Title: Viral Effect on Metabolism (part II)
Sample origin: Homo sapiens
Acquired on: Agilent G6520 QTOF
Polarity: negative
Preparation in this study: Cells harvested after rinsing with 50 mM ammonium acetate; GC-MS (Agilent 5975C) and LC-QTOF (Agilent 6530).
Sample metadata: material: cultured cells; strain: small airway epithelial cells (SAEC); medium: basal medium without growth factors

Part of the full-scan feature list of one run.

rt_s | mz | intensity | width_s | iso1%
978 | 165.019 | 7.6e5 | 17 | 9
978 | 121.030 | 7.0e5 | 17 | 7
978 | 187.001 | 1.6e4 | 13 | 10
978 | 353.027 | 1.5e4 | 10 | 24
978 | 202.975 | 1.1e4 | 13 | 12
979 | 77.040 | 4.2e4 | 17 | 8
988 | 588.073 | 6.0e3 | 11 | 26
991 | 604.068 | 5.3e3 | 12 | 23
1004 | 174.949 | 5.4e3 | 24 | -
1008 | 633.125 | 7.4e3 | 13 | 30
1008 | 649.099 | 6.4e3 | 13 | 27
1008 | 305.067 | 5.6e3 | 13 | 31
1009 | 611.143 | 4.1e4 | 12 | 26
1025 | 362.050 | 5.0e3 | 12 | 20
1036 | 247.056 | 6.1e3 | 16 | 17
1049 | 304.078 | 5.8e3 | 10 | -
1051 | 581.368 | 5.6e3 | 424 | -
1058 | 433.295 | 1.6e4 | 475 | -
1063 | 275.017 | 6.3e3 | 12 | -
1065 | 116.025 | 9.5e3 | 11 | -
1066 | 197.040 | 7.9e4 | 11 | 1
1066 | 191.020 | 4.0e4 | 12 | 8
1067 | 422.086 | 5.2e3 | 12 | 24
1077 | 579.025 | 5.3e4 | 11 | 18
1078 | 601.006 | 7.7e3 | 11 | 20
1078 | 616.981 | 6.3e3 | 11 | 22
1078 | 402.993 | 4.5e3 | 11 | 17
1086 | 184.986 | 4.6e3 | 13 | -
1099 | 402.010 | 5.8e3 | 11 | -
1101 | 434.297 | 5.4e3 | 464 | -
1115 | 402.993 | 1.2e4 | 12 | 12
1122 | 463.977 | 1.3e4 | 12 | 17
1123 | 426.021 | 1.7e5 | 12 | 14
1123 | 448.002 | 2.1e4 | 12 | 14
1123 | 441.039 | 1.4e4 | 12 | -
1124 | 346.054 | 4.2e3 | 13 | -
1129 | 982.994 | 7.8e4 | 4 | 21
1129 | 805.985 | 4.4e4 | 4 | 15
1129 | 966.997 | 4.2e4 | 4 | 20
1129 | 965.999 | 2.7e4 | 4 | -
1129 | 1033.988 | 2.5e4 | 4 | 21
1129 | 955.973 | 1.7e4 | 4 | 19
1129 | 1040.038 | 1.7e4 | 4 | 25
1129 | 1176.235 | 1.4e4 | 4 | 33
1129 | 996.011 | 1.2e4 | 4 | 24
1130 | 980.017 | 3.4e5 | 500 | 21
1133 | 390.253 | 3.9e3 | 442 | -
1154 | 358.017 | 1.1e4 | 10 | 16
1155 | 320.062 | 8.0e4 | 9 | 13
1155 | 302.051 | 4.5e4 | 10 | 13
1155 | 342.043 | 1.5e4 | 10 | 14
1156 | 240.051 | 1.2e4 | 10 | 13
1156 | 216.051 | 4.4e3 | 10 | -
1161 | 338.988 | 2.9e4 | 11 | 8
1161 | 360.970 | 5.2e3 | 11 | -
1170 | 442.015 | 1.9e4 | 12 | 14
1170 | 407.279 | 1.2e4 | 491 | -
1180 | 503.953 | 4.1e3 | 10 | -
1181 | 481.976 | 1.6e4 | 10 | -
1188 | 482.960 | 2.3e4 | 12 | 14
1189 | 504.936 | 7.6e3 | 12 | -
1195 | 528.961 | 1.2e4 | 29 | -
1196 | 565.924 | 6.7e3 | 33 | -
1196 | 744.082 | 5.4e3 | 11 | 32
1196 | 134.047 | 4.5e3 | 27 | -
1197 | 507.991 | 6.3e3 | 31 | -
1198 | 543.942 | 1.3e4 | 34 | 17
1198 | 549.943 | 7.5e3 | 32 | -
1198 | 529.958 | 6.5e3 | 30 | 20
1198 | 516.972 | 5.8e3 | 22 | 46
1201 | 505.987 | 1.5e5 | 31 | 13
1201 | 527.962 | 5.3e4 | 30 | -
1201 | 587.974 | 7.1e3 | 29 | -
1201 | 263.475 | 5.5e3 | 27 | 34
1202 | 426.021 | 1.5e4 | 32 | 15
1209 | 338.988 | 4.3e3 | 12 | 12
1210 | 338.990 | 4.2e3 | 15 | 12
1228 | 275.220 | 1.1e4 | 403 | -
1261 | 543.956 | 1.2e4 | 15 | 21
1263 | 521.982 | 3.3e4 | 15 | 15
1326 | 116.962 | 4.1e3 | 256 | -
1337 | 264.951 | 5.5e3 | 11 | -
1348 | 233.046 | 4.1e3 | 382 | -
1355 | 210.918 | 3.8e3 | 161 | -
1364 | 155.947 | 4.0e3 | 166 | -
1372 | 194.939 | 5.0e3 | 170 | -
1376 | 258.921 | 8.7e3 | 140 | 19
1377 | 136.937 | 9.9e3 | 174 | -
1377 | 292.891 | 6.0e3 | 121 | -
1381 | 173.957 | 6.1e3 | 162 | -
1381 | 880.022 | 5.9e3 | 1238 | -
1382 | 232.924 | 1.5e4 | 162 | -
1386 | 207.083 | 2.8e4 | 6 | -
1386 | 176.057 | 7.7e3 | 6 | -
1386 | 233.062 | 3.8e3 | 5 | -
1386 | 116.971 | 3.8e3 | 6 | -
1387 | 194.952 | 4.9e3 | 6 | -
1387 | 210.934 | 4.4e3 | 5 | -
1388 | 165.031 | 6.1e4 | 6 | 10
1388 | 136.947 | 1.0e4 | 6 | -
